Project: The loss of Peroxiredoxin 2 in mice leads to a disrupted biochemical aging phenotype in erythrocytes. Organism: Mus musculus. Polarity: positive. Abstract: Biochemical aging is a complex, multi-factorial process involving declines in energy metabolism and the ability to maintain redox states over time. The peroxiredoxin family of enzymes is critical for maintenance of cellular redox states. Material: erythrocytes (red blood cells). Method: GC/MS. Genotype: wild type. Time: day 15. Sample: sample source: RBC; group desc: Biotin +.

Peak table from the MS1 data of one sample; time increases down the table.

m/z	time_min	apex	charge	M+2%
204.0	17.28	6.7e4	-	-
146.3	17.28	1.4e5	-	-
280.4	17.29	1.6e5	-	-
210.2	17.29	1.0e5	-	-
132.1	17.29	6.8e4	-	-
72.4	17.29	2.7e5	-	-
354.9	17.29	1.4e5	-	-
96.7	17.29	1.0e5	-	-
149.0	17.29	8.2e4	-	-
429.1	17.30	1.6e5	-	-
205.3	17.31	1.6e5	-	-
192.2	17.31	1.1e5	-	-
399.2	17.32	6.1e4	-	-
280.1	17.32	1.2e5	-	-
132.1	17.32	7.9e4	-	-
131.1	17.33	7.3e4	-	-
265.2	17.33	1.3e5	-	-
327.4	17.34	9.2e4	-	-
431.1	17.34	7.5e4	1	-
266.1	17.35	7.7e4	-	-
147.9	17.35	7.1e4	-	-
339.1	17.35	6.4e4	-	-
105.1	17.35	6.2e4	-	-
206.3	17.35	2.7e5	-	-
195.1	17.35	7.1e4	-	-
76.8	17.35	7.0e4	-	-
146.3	17.35	6.7e4	-	-
145.2	17.36	7.4e4	-	-
283.1	17.36	2.2e5	-	-
96.7	17.37	1.1e5	-	-
324.8	17.37	1.4e5	-	-
97.2	17.37	6.5e4	-	-
250.2	17.37	6.2e4	-	-
72.3	17.38	2.2e5	-	-
55.1	17.38	7.3e4	-	-
134.0	17.38	6.9e4	-	-
356.2	17.38	7.1e4	-	-
192.0	17.39	8.9e4	-	-
203.9	17.39	7.6e4	-	-
118.6	17.39	6.0e4	-	-
204.5	17.39	8.3e4	-	-
295.1	17.40	6.8e4	-	-
340.6	17.40	1.6e5	-	-
325.9	17.40	6.9e4	-	-
340.0	17.41	7.9e4	-	-
268.1	17.41	7.7e4	-	-
401.1	17.41	7.4e4	-	-
145.5	17.41	6.1e4	-	-
71.0	17.41	6.0e4	-	-
96.6	17.41	1.0e5	-	-
324.4	17.42	7.3e4	-	-
163.1	17.42	6.2e4	-	-
250.9	17.42	6.0e4	-	-
59.1	17.42	1.1e5	-	-
265.3	17.42	9.3e4	-	-
194.1	17.42	7.7e4	-	-
249.1	17.43	9.2e4	-	-
205.8	17.43	1.8e5	-	-
328.2	17.44	9.7e4	-	-
117.0	17.44	7.1e4	-	-
190.2	17.44	7.3e4	-	-
284.2	17.44	6.8e4	-	-
219.2	17.44	6.1e4	-	-
340.4	17.45	1.7e5	-	-
279.6	17.45	8.7e4	-	-
206.2	17.45	2.3e5	-	-
132.6	17.45	1.6e5	-	-
326.4	17.45	7.5e4	-	-
202.6	17.45	7.4e4	-	-
295.2	17.45	6.1e4	1	-
177.1	17.46	9.5e4	-	-
203.9	17.46	7.5e4	-	-
176.4	17.46	6.2e4	-	-
77.0	17.46	6.1e4	-	-
57.2	17.47	7.1e4	-	-
205.6	17.47	1.6e5	-	-
367.3	17.47	6.4e4	-	-
340.1	17.48	6.5e4	-	-
134.0	17.48	7.7e4	-	-
78.1	17.48	7.2e4	-	-
134.7	17.48	7.1e4	-	-
401.2	17.48	6.2e4	-	-
103.0	17.49	8.5e4	-	-
220.8	17.49	8.1e4	-	-
429.1	17.49	1.6e5	-	-
210.3	17.49	7.6e4	-	-
253.1	17.49	7.0e4	-	-
148.1	17.50	1.8e5	-	-
149.1	17.50	8.1e4	-	-
356.3	17.50	7.4e4	-	-
146.0	17.50	6.9e4	-	-
339.8	17.50	6.5e4	-	-
325.1	17.51	2.0e5	-	-
75.5	17.51	8.2e4	-	-
146.5	17.51	9.5e4	-	-
55.1	17.51	7.6e4	-	-
340.6	17.51	2.2e5	-	-
265.0	17.51	1.4e5	-	-
266.1	17.52	8.4e4	-	-
414.9	17.52	6.8e4	-	-
